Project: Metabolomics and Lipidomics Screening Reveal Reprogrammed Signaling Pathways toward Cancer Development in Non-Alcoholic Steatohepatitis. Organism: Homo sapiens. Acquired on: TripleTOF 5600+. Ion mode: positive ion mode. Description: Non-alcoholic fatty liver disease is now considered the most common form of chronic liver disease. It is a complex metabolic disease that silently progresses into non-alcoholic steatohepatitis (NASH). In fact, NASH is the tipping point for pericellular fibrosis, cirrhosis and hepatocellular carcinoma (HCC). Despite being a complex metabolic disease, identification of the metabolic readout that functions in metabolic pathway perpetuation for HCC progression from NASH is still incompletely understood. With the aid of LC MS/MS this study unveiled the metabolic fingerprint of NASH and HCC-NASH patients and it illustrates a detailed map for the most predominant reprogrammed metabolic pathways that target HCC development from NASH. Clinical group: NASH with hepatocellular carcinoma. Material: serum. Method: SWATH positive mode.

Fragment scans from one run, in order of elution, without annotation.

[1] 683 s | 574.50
strong (>30%): 470.2634
medium (5-30%): 396.0390 471.2676 551.2428 552.2245 557.2352 561.2425 567.1985 568.2241 570.3064

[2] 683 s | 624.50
strong (>30%): 355.0723 355.2657 373.2772 414.3024 432.3105 605.3334 606.1902 607.3150 609.3255 610.1833

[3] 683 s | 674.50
strong (>30%): 464.2838 664.3094 665.3101 666.3217
medium (5-30%): 488.2770 500.3055 657.2027 661.2498 663.2690 667.3364

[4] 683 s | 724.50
strong (>30%): 701.2072 702.2402 706.3734 709.3423 710.4074 711.4046 714.3021 715.2814 720.2324 721.2206

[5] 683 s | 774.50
strong (>30%): 751.3513 752.2817 758.2240 759.2160 760.3555 761.5348 763.4069 766.1069 767.3757 768.2536

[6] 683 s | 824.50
strong (>30%): 642.1555 644.1518 801.3806 804.4526 807.4211 809.4022 812.1739 813.1575 813.4238 822.3000

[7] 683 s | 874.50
strong (>30%): 851.0965 851.7463 852.1323 857.4490 858.4230 859.4131 861.4391 862.4271 865.3850 867.3649

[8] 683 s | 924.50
strong (>30%): 901.4230 905.5412 906.2422 910.4434 911.5002 914.4195 914.8843 915.4261 919.4947 921.5181

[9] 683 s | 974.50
strong (>30%): 955.3483 955.4890 956.4626 957.7312 959.4786 960.4916 961.4987 963.5076 967.7872 969.8008

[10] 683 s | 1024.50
strong (>30%): 1004.0123 1007.1299 1009.4384 1009.5270 1010.2796 1011.0739 1011.5410 1016.6580 1019.4434 1021.4873

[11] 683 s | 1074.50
strong (>30%): 1050.8324 1051.0459 1052.4836 1055.3424 1058.0569 1059.5642 1061.5305 1066.5403 1068.4026 1072.4045

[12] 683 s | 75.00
strong (>30%): 59.0493
medium (5-30%): 56.0463 61.0367 69.0461
weak (<5%): 51.0222 60.0486

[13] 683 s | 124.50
strong (>30%): 58.0649 59.0491 118.0865
medium (5-30%): 59.0738 72.0794 73.0647 91.0539 114.0898 120.0553 121.0266

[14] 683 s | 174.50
strong (>30%): 84.9564 91.0535 107.0831 130.0651 131.0761 135.0427 135.0976 149.0229 151.1125 162.1112

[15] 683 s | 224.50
strong (>30%): 149.0238 163.1494 191.1069 205.1607 220.1846
medium (5-30%): 69.0696 145.1037 159.0657 177.0520 189.1230

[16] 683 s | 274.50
strong (>30%): 149.0213
medium (5-30%): 150.0246 205.0855

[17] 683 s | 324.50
strong (>30%): 224.1062 225.1057 255.1166 284.1266 285.1280 299.1395 301.1539 313.1556 314.1486 315.1368

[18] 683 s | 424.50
strong (>30%): 414.3016
medium (5-30%): 185.1176 313.1556 321.2616 339.2679 384.0764 403.1784 405.2220 412.2853 415.3043

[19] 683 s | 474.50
strong (>30%): 341.0158 412.2815 429.0880 430.2897 445.1165 464.2142 464.2820 465.2849 466.3073 470.2693

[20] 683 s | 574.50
strong (>30%): 414.3027 415.3071 454.2918 470.2661 568.2527
medium (5-30%): 396.0437 471.2825 559.1090 560.2312 561.2359

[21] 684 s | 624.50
strong (>30%): 303.1653 355.0712 414.3036 432.3069 605.3314 606.1911 607.3257 608.3289 609.3266 610.1839

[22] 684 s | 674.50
strong (>30%): 464.2845 653.3090 663.2797 664.3089 665.3097 667.3206
medium (5-30%): 651.3199 661.2433 666.3116 668.3434

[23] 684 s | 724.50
strong (>30%): 480.2700 701.2292 702.2502 704.2217 707.3653 709.2404 709.3803 711.2708 717.2103 719.2591

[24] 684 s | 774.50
strong (>30%): 576.2330 751.3516 752.3892 753.3480 757.3958 758.2289 760.2078 764.1334 766.0795 769.3694

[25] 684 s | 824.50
strong (>30%): 642.1746 643.1675 644.1559 804.3950 806.3165 807.4774 810.3503 812.1626 813.1355 814.3714

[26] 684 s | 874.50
strong (>30%): 852.1303 853.2927 856.5555 857.2741 858.1790 859.4447 860.2582 862.4953 866.3533 868.3628

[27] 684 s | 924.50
strong (>30%): 901.1193 901.5366 903.4427 906.2134 907.4775 912.4839 915.4165 915.5939 920.4855 921.4988

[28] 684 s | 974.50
strong (>30%): 952.3858 958.1802 959.7881 961.5438 962.4340 963.5451 966.3376 968.2050 971.5506 972.3812

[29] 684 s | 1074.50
strong (>30%): 1046.8627 1053.8630 1055.5581 1057.9969 1061.4504 1063.3246 1064.4965 1064.7159 1065.5613 1068.2642

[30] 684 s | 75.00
strong (>30%): 59.0482
medium (5-30%): 53.0014 60.0519 61.0373 69.0440
weak (<5%): 58.0633 70.0620

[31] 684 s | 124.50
strong (>30%): 58.0651 118.0856
medium (5-30%): 59.0493 59.0726 65.0378 70.0654 72.0801 73.0651 115.0557 121.0308

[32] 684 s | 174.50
strong (>30%): 84.9602 93.0706 123.1185 130.0650 133.0634 135.0443 139.0689 149.0233 163.0393 170.0943

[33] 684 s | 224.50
strong (>30%): 145.1001 149.0221 159.0627 205.1567 207.1647 220.1847
medium (5-30%): 93.0672 129.0652 163.1483 177.0538

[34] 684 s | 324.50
strong (>30%): 224.1052 225.1039 284.1255 285.1275 299.1405 300.1412 301.1506 312.2188 313.1540 315.1350

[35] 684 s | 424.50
strong (>30%): 414.2979 415.3033
medium (5-30%): 313.1575 321.2514 337.2495 339.2645 384.0842 405.2240 412.2859 416.3067

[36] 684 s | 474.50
strong (>30%): 341.0176 412.2818 430.2920 445.1196 464.2818 465.2879
medium (5-30%): 429.0958 464.2190 466.3140 470.2627

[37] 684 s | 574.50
strong (>30%): 470.2620 555.2743 560.2365 568.2380
medium (5-30%): 414.2984 454.2870 471.2640 551.2305 552.1909 569.2849

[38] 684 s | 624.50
strong (>30%): 303.1688 355.2602 357.1803 373.2724 414.2975 603.3181 605.3314 607.3304 608.3478 609.3144

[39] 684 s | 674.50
strong (>30%): 464.2783 663.2624 664.3061 665.3077 667.3209
medium (5-30%): 488.2723 653.3002 657.2334 662.2911 666.3162

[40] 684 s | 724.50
strong (>30%): 701.2253 701.3670 702.2286 709.3234 710.4100 711.3865 714.2869 715.3018 717.2374 721.2386

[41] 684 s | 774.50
strong (>30%): 752.2388 752.4730 754.2088 755.2094 756.3567 757.3417 758.2185 765.3500 766.0366 769.3717

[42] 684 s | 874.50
strong (>30%): 851.4346 851.4654 852.8019 854.1946 856.1862 859.3888 861.4802 862.4189 865.3228 869.3178

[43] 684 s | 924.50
strong (>30%): 901.4476 902.4758 903.4148 904.3611 905.4095 908.4391 909.3186 913.7264 916.4141 921.4800

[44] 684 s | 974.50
strong (>30%): 949.1909 951.2770 951.7435 955.9870 961.4539 962.5862 965.5054 968.6147 970.5253 970.7321

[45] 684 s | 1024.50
strong (>30%): 343.2101 1004.0072 1004.2650 1013.4989 1016.2485 1016.4197 1018.4459 1021.3924 1022.3525 1022.5557

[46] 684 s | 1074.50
strong (>30%): 1052.5958 1053.5189 1054.5339 1058.0319 1058.2877 1058.7797 1059.0197 1060.6605 1067.5165 1069.4667

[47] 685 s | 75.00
strong (>30%): 59.0497
medium (5-30%): 53.0017 56.0500 60.0449 61.0359 69.0457 72.0818
weak (<5%): 53.0394 68.0496

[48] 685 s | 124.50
strong (>30%): 58.0645 59.0489 118.0849
medium (5-30%): 59.0726 70.0659 72.0831 73.0641 77.0392 86.0606 121.0265

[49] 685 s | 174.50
strong (>30%): 93.0684 95.0870 115.0507 130.0658 131.0811 149.0246 153.0694 162.1089 163.0392 170.0962

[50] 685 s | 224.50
strong (>30%): 145.0960 149.0222 159.0621 165.0525 181.1551 191.1041 203.1395 205.1576 220.1775
medium (5-30%): 73.0645

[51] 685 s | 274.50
strong (>30%): 149.0218
medium (5-30%): 121.0260 150.0238 205.0847
weak (<5%): 197.1150 211.1210 212.1311 239.1156 271.1432

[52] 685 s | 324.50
strong (>30%): 224.1033 227.1195 241.1258 285.1262 299.1411 301.1564 312.2155 313.1552 314.1525 315.1336

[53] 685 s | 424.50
strong (>30%): 414.3015 415.3044
medium (5-30%): 295.1069 313.1517 321.2571 339.2704 384.0844 405.2278 409.1875 412.2850

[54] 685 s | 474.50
strong (>30%): 464.2865
medium (5-30%): 339.2681 341.0167 412.2823 429.0894 430.2963 445.1266 454.2932 465.2881 470.2665

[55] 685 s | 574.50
strong (>30%): 470.2660 471.2675 560.2422 561.2459 567.1800 569.2604 572.3239
medium (5-30%): 396.0472 552.2379 564.2848

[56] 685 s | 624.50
strong (>30%): 357.1781 414.2981 603.3191 604.3167 605.3284 606.1848 607.3462 608.3481 610.1798 611.1843

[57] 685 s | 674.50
strong (>30%): 464.2853 663.2761 664.3037 665.3128 666.3242 667.3251
medium (5-30%): 482.2995 500.3042 662.3095 668.3380

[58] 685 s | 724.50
strong (>30%): 480.2778 576.2113 701.2421 701.3588 707.3847 708.1245 709.3583 710.3972 713.3141 714.2936

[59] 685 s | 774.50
strong (>30%): 576.2121 650.1719 751.3380 758.2377 759.3538 761.2369 763.2881 768.2661 769.2721 769.3667

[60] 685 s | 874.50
strong (>30%): 576.2062 854.4332 856.1673 857.1344 861.4474 866.4216 868.5568 870.1943 870.3845 872.4115

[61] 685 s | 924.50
strong (>30%): 906.2720 907.2818 908.2661 911.2540 914.5253 915.4294 918.3702 918.4561 920.4456 921.5084

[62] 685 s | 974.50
strong (>30%): 954.3862 958.1636 959.4611 961.3781 963.7571 967.1153 967.3649 969.8226 971.1945 971.4426

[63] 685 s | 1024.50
strong (>30%): 343.2112
medium (5-30%): 328.2278 344.2083 427.2952 1004.4346 1010.4182 1013.8585 1015.4106 1018.9698 1021.5397

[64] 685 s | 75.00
strong (>30%): 59.0491
medium (5-30%): 53.0028 57.0328 58.8618 60.0480 60.0780 61.0381 69.0456 70.0668 73.0811

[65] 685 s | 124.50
strong (>30%): 58.0651 118.0851
medium (5-30%): 59.0486 59.0720 65.0384 70.0634 72.0795 77.0382 107.0705 122.0973

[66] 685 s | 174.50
strong (>30%): 77.0381 93.0645 130.0662 135.0468 137.0884 149.0240 151.1113 158.0963 162.1125
medium (5-30%): 118.0620

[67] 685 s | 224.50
strong (>30%): 129.0692 149.0226 159.0627 205.1594 209.1172 214.0901 218.1130 220.1793
medium (5-30%): 139.0794 216.1940

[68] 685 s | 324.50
strong (>30%): 255.1123 284.1203 285.1212 286.1324 299.1404 301.1505 312.2170 313.1534 315.1336
medium (5-30%): 224.1047

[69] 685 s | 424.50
strong (>30%): 414.3018 415.3054
medium (5-30%): 321.2607 337.2557 339.2703 340.2719 384.0835 405.2297 412.2819 413.2881

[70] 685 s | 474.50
strong (>30%): 464.2868 465.2884
medium (5-30%): 341.0216 412.2858 429.0908 430.2968 445.1218 446.1245 466.3021 470.2714

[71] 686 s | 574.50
strong (>30%): 470.2624 560.2416 561.2438
medium (5-30%): 553.2552 555.0637 559.4705 562.2467 563.2847 567.2108 571.2971

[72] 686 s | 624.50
strong (>30%): 357.1786 414.2972 603.3206 605.3344 607.3464 608.3483 609.3264 610.1825
medium (5-30%): 303.1700 604.3228

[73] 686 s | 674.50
strong (>30%): 341.0187 464.2849 465.2875 662.2850 663.2808 664.3132 665.3104 667.3231
medium (5-30%): 500.3044 653.3040

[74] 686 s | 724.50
strong (>30%): 480.2809 516.2996 576.2188 701.2317 702.2738 709.3608 714.3049 715.3228 716.2733 722.2381

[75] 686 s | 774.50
strong (>30%): 751.3475 752.2621 753.3454 757.3550 758.2226 759.2072 761.3916 764.3993 770.2076 772.3589

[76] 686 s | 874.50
strong (>30%): 851.0776 853.3666 853.4772 855.2213 855.4354 857.4747 868.1537 868.4686 868.6461 869.3911

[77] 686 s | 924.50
strong (>30%): 576.2156 903.2917 903.4361 905.4505 907.2519 908.2757 912.9373 918.4033 921.3198 921.4870

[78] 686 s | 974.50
strong (>30%): 576.2180 956.5979 959.4080 962.5206 963.4193 964.2759 965.1181 965.5122 968.9913 972.4245

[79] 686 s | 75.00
strong (>30%): 59.0481
medium (5-30%): 53.0007 56.0526 58.8689 60.0503 61.0361 65.0365 69.0446
weak (<5%): 53.0386 61.0527

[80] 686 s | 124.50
strong (>30%): 58.0643 118.0831
medium (5-30%): 59.0474 59.0725 61.0299 65.0383 72.0804 73.0639 77.0380 121.0291

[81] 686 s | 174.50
strong (>30%): 81.0686 130.0665 133.0623 135.0457 149.0254 150.0248 163.0435 169.0818 170.0877 171.0986

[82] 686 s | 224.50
strong (>30%): 131.0863 145.1037 149.0244 159.0663 163.1492 165.0528 205.1586 217.1105 219.1723
medium (5-30%): 198.1847

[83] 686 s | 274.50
strong (>30%): 149.0225
medium (5-30%): 150.0253 205.0864
weak (<5%): 121.0288

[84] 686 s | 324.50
strong (>30%): 241.1337 255.1129 284.1219 285.1245 286.1311 299.1365 301.1467 312.2133 313.1519 315.1353

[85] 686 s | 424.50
strong (>30%): 414.3044
medium (5-30%): 313.1552 321.2605 339.2689 384.0780 405.2250 412.2766 415.3082 416.3130 419.2008

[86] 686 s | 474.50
strong (>30%): 464.2827 465.2869
medium (5-30%): 339.2714 341.0181 429.0846 430.2964 445.1241 454.2950 466.2849 470.2672

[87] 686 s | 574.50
strong (>30%): 470.2621 559.2547 560.2418 561.2393
medium (5-30%): 396.0400 454.2892 471.2668 551.2519 564.2888 569.2628

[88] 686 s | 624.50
strong (>30%): 357.1801 358.1893 373.2730 603.3144 605.3335 607.3475 608.3461
medium (5-30%): 355.0680 414.2976 610.1855

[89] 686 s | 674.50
strong (>30%): 464.2838 663.2866 664.3044 665.3088 667.3246
medium (5-30%): 657.2327 657.3340 661.2574 666.3224 669.3480

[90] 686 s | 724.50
strong (>30%): 703.2457 708.3977 709.2597 709.3627 710.3661 711.3517 714.2886 715.3187 719.2428 721.2281

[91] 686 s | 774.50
strong (>30%): 576.2217 649.2241 751.3585 752.2549 753.2369 753.3148 758.2000 758.3616 769.3656 771.3046

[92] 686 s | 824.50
strong (>30%): 343.2086
medium (5-30%): 187.1464 215.1408 328.2238 344.2102 427.2928 576.2184 805.3964 809.3569 813.1838

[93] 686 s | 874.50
strong (>30%): 343.2133 853.7915 855.2419 855.4259 855.9644 858.4567 859.2886 861.4218 862.4697 870.9276

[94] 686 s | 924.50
strong (>30%): 576.2160 901.3795 904.9401 905.3486 908.3602 908.5347 910.3541 919.2783 919.5508 921.5215

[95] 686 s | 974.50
strong (>30%): 464.2732 576.2088 953.4720 956.5760 961.3046 964.4966 967.9924 969.5201 971.4146 974.5074

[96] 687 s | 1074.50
strong (>30%): 1054.0298 1057.7792 1058.0244 1058.2784 1058.5280 1058.7803 1059.0383 1059.5432 1064.2834 1067.7891

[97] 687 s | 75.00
strong (>30%): 59.0494
medium (5-30%): 53.0010 53.0380 60.0471 61.0297 61.0416 65.0378 69.0456 70.0649 73.0702

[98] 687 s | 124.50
strong (>30%): 58.0659 59.0488 118.0869
medium (5-30%): 59.0734 60.0453 65.0390 70.0645 77.0405 91.0575 121.0292

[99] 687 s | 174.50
strong (>30%): 73.0635 77.0387 91.0535 117.0618 133.0647 135.0422 135.0919 144.0820 163.1179 171.1415

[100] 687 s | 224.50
strong (>30%): 73.0649 131.0926 135.1125 149.0215 159.0664 173.0839 181.1593 205.1582 219.1748 220.1797
